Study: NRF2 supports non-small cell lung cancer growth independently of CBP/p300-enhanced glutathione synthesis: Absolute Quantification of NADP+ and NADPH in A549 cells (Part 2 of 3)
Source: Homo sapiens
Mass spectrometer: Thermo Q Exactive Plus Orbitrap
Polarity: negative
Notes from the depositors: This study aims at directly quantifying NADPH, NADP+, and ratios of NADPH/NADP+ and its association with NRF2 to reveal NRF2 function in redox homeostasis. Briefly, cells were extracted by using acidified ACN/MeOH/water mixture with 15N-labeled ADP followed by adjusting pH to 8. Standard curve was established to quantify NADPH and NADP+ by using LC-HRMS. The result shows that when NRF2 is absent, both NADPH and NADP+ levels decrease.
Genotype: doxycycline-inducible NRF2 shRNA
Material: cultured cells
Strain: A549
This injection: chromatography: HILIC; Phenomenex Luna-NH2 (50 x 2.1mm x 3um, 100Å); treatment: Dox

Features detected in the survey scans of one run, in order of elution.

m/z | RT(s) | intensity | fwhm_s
156.944 | 647 | 1.0e6 | 14
141.012 | 647 | 2.6e5 | 5
172.951 | 647 | 7.9e4 | 9
132.982 | 647 | 4.0e5 | 1
60.017 | 648 | 1.9e6 | 2
127.002 | 648 | 1.7e6 | 3
142.020 | 648 | 1.5e6 | 3
73.030 | 648 | 4.1e5 | 3
82.954 | 648 | 1.4e5 | 8
127.002 | 649 | 1.6e6 | 2
60.017 | 650 | 1.7e6 | 1
132.982 | 650 | 4.1e5 | 3
76.970 | 650 | 3.0e5 | 2
132.982 | 651 | 4.2e5 | 3
60.017 | 652 | 1.6e6 | 2
76.970 | 653 | 3.0e5 | 3
141.012 | 653 | 2.7e5 | 8
94.981 | 654 | 1.0e6 | 4
175.043 | 654 | 1.2e6 | 2
99.007 | 654 | 2.2e5 | 4
60.017 | 655 | 1.8e6 | 3
76.970 | 655 | 2.9e5 | 1
172.951 | 655 | 8.0e4 | 11
127.002 | 656 | 1.6e6 | 2
132.982 | 656 | 4.2e5 | 8
116.929 | 656 | 2.0e5 | 36
60.017 | 656 | 1.8e6 | 2
73.030 | 656 | 4.0e5 | 5
83.025 | 656 | 2.1e5 | 7
172.951 | 656 | 8.2e4 | 11
76.970 | 657 | 2.8e5 | 4
60.017 | 657 | 1.7e6 | 1
142.020 | 659 | 1.5e6 | 13
141.012 | 659 | 2.8e5 | 7
127.002 | 659 | 1.6e6 | 6
156.944 | 661 | 1.0e6 | 3
60.017 | 661 | 1.8e6 | 2
60.017 | 662 | 1.8e6 | 2
94.981 | 662 | 1.1e6 | 8
61.989 | 662 | 1.1e6 | 5
156.944 | 662 | 1.1e6 | 3
132.982 | 662 | 4.1e5 | 5
60.017 | 663 | 1.9e6 | 2
76.970 | 663 | 3.1e5 | 3
99.007 | 664 | 2.2e5 | 11
142.021 | 665 | 1.5e6 | 4
175.043 | 665 | 1.4e6 | 10
156.944 | 665 | 1.0e6 | 1
172.951 | 665 | 8.0e4 | 10
83.025 | 665 | 2.2e5 | 3
94.981 | 666 | 1.2e6 | 2
155.947 | 666 | 1.7e6 | 24
175.043 | 666 | 1.6e6 | 2
156.944 | 666 | 1.2e6 | 4
174.955 | 666 | 7.6e5 | 24
76.970 | 666 | 3.6e5 | 2
73.030 | 667 | 4.4e5 | 3
172.951 | 667 | 8.7e4 | 10
82.954 | 667 | 1.9e5 | 15
116.929 | 668 | 2.1e5 | 7
83.025 | 668 | 2.4e5 | 3
175.043 | 669 | 1.6e6 | 2
132.982 | 669 | 3.9e5 | 7
142.020 | 670 | 1.8e6 | 5
94.981 | 671 | 1.2e6 | 5
73.030 | 671 | 5.2e5 | 2
99.007 | 671 | 2.7e5 | 4
156.057 | 671 | 7.2e5 | 6
76.970 | 672 | 3.6e5 | 5
73.030 | 672 | 4.9e5 | 2
116.929 | 672 | 2.6e5 | 3
172.951 | 672 | 9.3e4 | 8
172.082 | 672 | 6.2e4 | 4
127.002 | 673 | 1.8e6 | 9
82.954 | 673 | 2.6e5 | 2
175.043 | 673 | 1.8e6 | 2
61.989 | 673 | 1.6e6 | 11
83.025 | 673 | 2.6e5 | 5
156.944 | 674 | 1.2e6 | 5
116.929 | 674 | 2.7e5 | 9
172.081 | 674 | 7.5e4 | 6
73.030 | 674 | 4.7e5 | 2
94.981 | 675 | 1.2e6 | 3
76.970 | 676 | 3.7e5 | 3
82.954 | 677 | 2.8e5 | 4
132.982 | 677 | 3.7e5 | 6
155.947 | 677 | 1.6e6 | 2
99.007 | 679 | 3.3e5 | 4
61.989 | 679 | 1.7e6 | 2
82.954 | 679 | 2.7e5 | 2
76.970 | 679 | 4.1e5 | 4
94.981 | 680 | 1.3e6 | 2
68.996 | 680 | 1.4e5 | 34
61.989 | 680 | 1.8e6 | 4
83.025 | 680 | 3.0e5 | 5
73.030 | 681 | 5.1e5 | 7
127.002 | 682 | 1.8e6 | 2
155.947 | 682 | 1.8e6 | 4
99.007 | 682 | 3.4e5 | 4
155.947 | 683 | 1.6e6 | 1
61.021 | 684 | 7.5e4 | 2
82.954 | 684 | 3.1e5 | 7
599.300 | 684 | 2.1e5 | 9
539.279 | 684 | 1.3e5 | 7
61.021 | 684 | 9.4e4 | 1
155.947 | 685 | 1.8e6 | 2
156.944 | 685 | 1.1e6 | 13
76.970 | 685 | 3.9e5 | 2
127.002 | 686 | 1.8e6 | 4
94.981 | 686 | 1.5e6 | 7
73.030 | 687 | 5.4e5 | 5
141.012 | 688 | 3.9e5 | 10
132.982 | 688 | 3.4e5 | 10
65.015 | 689 | 2.0e5 | 8
